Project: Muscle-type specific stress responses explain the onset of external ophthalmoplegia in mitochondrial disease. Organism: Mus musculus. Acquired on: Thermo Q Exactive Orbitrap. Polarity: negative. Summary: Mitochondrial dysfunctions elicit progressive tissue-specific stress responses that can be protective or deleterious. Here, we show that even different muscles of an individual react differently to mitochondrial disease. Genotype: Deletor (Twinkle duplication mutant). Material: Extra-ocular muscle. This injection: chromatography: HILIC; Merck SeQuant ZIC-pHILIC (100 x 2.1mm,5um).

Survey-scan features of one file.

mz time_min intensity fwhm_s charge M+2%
61.010 18.88 4.6e5 17 - -
120.972 18.88 2.5e5 19 - -
179.056 18.88 1.6e5 10 - -
60.991 18.94 3.8e6 5 - -
60.998 18.96 1.7e6 17 - -
60.988 18.96 1.5e6 5 - -
148.962 18.98 2.8e5 27 - -
256.236 18.98 2.7e5 12 - -
100.986 18.98 2.0e5 11 - -
101.025 19.04 2.2e5 33 - -
114.056 19.06 1.5e5 10 - -
227.202 19.08 2.0e5 18 - -
60.981 19.14 2.5e6 10 - -
102.056 19.19 3.4e5 25 - -
129.092 19.19 2.5e5 14 - -
256.236 19.19 2.1e5 6 - -
115.040 19.23 2.5e5 12 - -
117.020 19.27 2.5e5 30 - -
284.268 19.31 1.9e5 6 - -
60.981 19.33 4.6e6 6 - -
96.970 19.33 1.0e6 81 - -
98.967 19.33 2.4e5 6 - -
74.025 19.33 2.1e5 32 - -
213.078 19.37 2.5e5 25 - -
100.986 19.37 1.9e5 21 - -
171.139 19.39 1.6e5 11 - -
60.991 19.43 4.7e6 5 - -
128.036 19.43 1.7e5 11 - -
148.962 19.45 2.5e5 18 - -
129.092 19.45 1.4e5 6 - -
135.045 19.53 1.7e5 12 - -
114.056 19.53 1.4e5 11 - -
87.045 19.55 2.2e5 18 - -
60.998 19.57 2.1e6 8 - -
60.989 19.57 1.7e6 7 - -
256.236 19.59 3.5e5 15 - -
94.993 19.61 7.4e5 114 - -
60.980 19.65 2.5e6 7 - -
60.988 19.65 2.2e6 6 - -
213.079 19.65 2.7e5 35 - -
75.009 19.65 2.4e5 23 - -
91.649 19.67 1.6e5 14 - -
59.997 19.69 2.6e5 52 - -
115.040 19.75 2.6e5 25 - -
86.025 19.77 1.5e5 8 - -
148.962 19.79 2.3e5 14 - -
90.972 19.87 1.5e6 260 - -
100.986 19.91 1.6e5 10 - -
96.970 19.93 7.6e5 82 - -
129.092 19.93 2.7e5 35 - -
60.988 19.95 1.8e6 6 - -
59.997 19.95 2.3e5 15 - -
115.077 19.97 4.1e5 43 - -
115.040 19.99 3.4e5 62 - -
117.020 19.99 2.3e5 14 - -
256.236 19.99 2.0e5 12 - -
60.981 20.01 5.5e6 5 - -
116.960 20.05 1.9e5 17 - -
75.009 20.07 3.0e5 14 - -
86.025 20.07 1.8e5 14 - -
87.045 20.19 1.9e5 25 - -
59.985 20.23 3.0e5 130 - -
74.025 20.25 1.8e5 7 - -
134.961 20.27 3.5e5 66 - -
74.994 20.31 7.3e5 62 - -
227.202 20.31 2.0e5 26 - -
256.236 20.37 2.5e5 29 - -
129.092 20.39 2.6e5 13 - -
60.988 20.51 1.4e6 5 - -
213.078 20.57 3.1e5 29 - -
91.649 20.57 1.6e5 11 - -
179.056 20.80 2.2e5 8 - -
101.025 20.88 2.6e5 31 - -
61.006 20.92 5.4e6 11 - -
75.009 20.92 3.2e5 61 - -
156.943 20.92 2.2e5 13 - -
148.962 20.94 3.5e5 63 - -
60.988 20.96 2.3e6 5 - -
74.994 20.96 7.0e5 24 - -
74.025 20.98 2.6e5 27 - -
60.981 21.04 5.3e6 5 - -
60.999 21.04 1.6e6 7 - -
121.041 21.06 4.3e5 21 - -
60.955 21.08 2.7e5 32 - -
129.092 21.08 2.0e5 11 - -
100.986 21.08 1.8e5 15 - -
311.168 21.12 3.1e5 8 - -
60.988 21.20 2.0e6 8 - -
213.078 21.20 3.1e5 12 - -
86.025 21.22 2.6e5 18 - -
87.045 21.24 2.5e5 11 - -
91.649 21.24 2.2e5 38 - -
62.013 21.24 2.2e5 6 - -
205.160 21.28 2.5e5 7 - -
156.943 21.30 2.1e5 8 - -
94.981 21.44 1.2e6 25 - -
87.045 21.44 2.5e5 14 - -
205.160 21.46 2.9e5 6 - -
102.056 21.48 3.0e5 36 - -
91.022 21.50 2.5e6 72 - -
61.005 21.56 3.7e6 5 - -
60.988 21.64 2.3e6 10 - -
60.999 21.64 1.4e6 6 - -
59.997 21.68 3.7e5 34 - -
239.060 21.70 2.9e5 12 - -
135.945 21.72 4.7e5 23 - -
60.979 21.74 1.6e6 7 - -
60.955 21.74 3.4e5 61 - -
60.968 21.74 3.2e5 51 - -
169.098 21.76 2.4e5 13 - -
154.087 21.78 1.7e5 8 - -
59.985 21.80 4.2e5 134 - -
87.045 21.80 2.4e5 23 - -
60.998 21.84 1.5e6 5 - -
98.950 21.86 9.9e5 31 - -
112.052 21.92 1.2e6 245 - -
165.041 21.92 3.7e5 23 - -
100.946 21.98 4.1e5 37 - -
116.072 22.00 3.2e5 16 - -
129.092 22.00 2.4e5 5 - -
86.025 22.04 2.5e5 25 - -
213.079 22.10 4.2e5 18 - -
60.021 22.10 3.9e5 100 - -
89.025 22.16 4.6e6 5 - -
60.988 22.18 1.8e6 26 - -
227.202 22.18 3.1e5 50 - -
199.170 22.22 3.0e5 14 - -
89.025 22.26 5.1e6 36 - -
91.649 22.30 2.4e5 12 - -
129.092 22.30 1.8e5 17 - -
115.040 22.32 2.3e5 16 - -
60.998 22.34 2.2e6 6 - -
265.148 22.34 2.8e5 12 - -
59.997 22.40 4.0e5 18 - -
213.078 22.50 2.8e5 30 - -
75.009 22.58 2.3e5 11 - -
62.013 22.60 4.5e5 59 - -
86.025 22.60 3.8e5 64 - -
117.020 22.60 2.4e5 13 - -
91.649 22.62 1.6e5 12 - -
96.970 22.66 2.5e5 5 - -
116.072 22.68 2.7e5 23 - -
115.040 22.78 3.0e5 19 - -
265.148 22.80 2.9e5 12 - -
96.970 22.90 3.0e5 7 - -
165.041 22.90 2.7e5 6 - -
91.649 22.92 1.9e5 12 - -
60.022 22.94 3.5e5 13 - -
89.025 23.00 4.5e6 35 - -
135.945 23.06 3.5e5 20 - -
154.087 23.06 2.5e5 28 - -
227.202 23.08 4.4e5 42 - -
96.970 23.10 2.9e5 8 - -
115.040 23.12 3.9e5 36 - -
116.072 23.16 3.2e5 32 - -
102.056 23.16 2.3e5 11 - -
60.987 23.18 1.0e6 7 - -
60.997 23.20 2.2e6 6 - -
87.045 23.26 3.7e5 46 - -
171.139 23.32 2.0e5 18 - -
61.006 23.38 5.2e6 7 - -
62.013 23.42 3.6e5 34 - -
89.025 23.44 4.1e6 8 - -
86.025 23.52 2.5e5 11 - -
169.098 23.54 2.9e5 44 - -
61.006 23.56 5.4e6 5 - -
60.987 23.56 1.5e6 5 - -
112.052 23.58 1.2e6 59 - -
75.009 23.62 2.3e5 18 - -
87.045 23.64 2.7e5 14 - -
116.072 23.64 2.7e5 20 - -
90.028 23.66 2.9e5 11 - -
60.010 23.68 3.7e5 8 - -
72.009 23.72 2.7e5 8 - -
91.649 23.72 2.0e5 31 - -
61.006 23.86 3.5e6 7 - -
115.040 23.90 2.8e5 14 - -
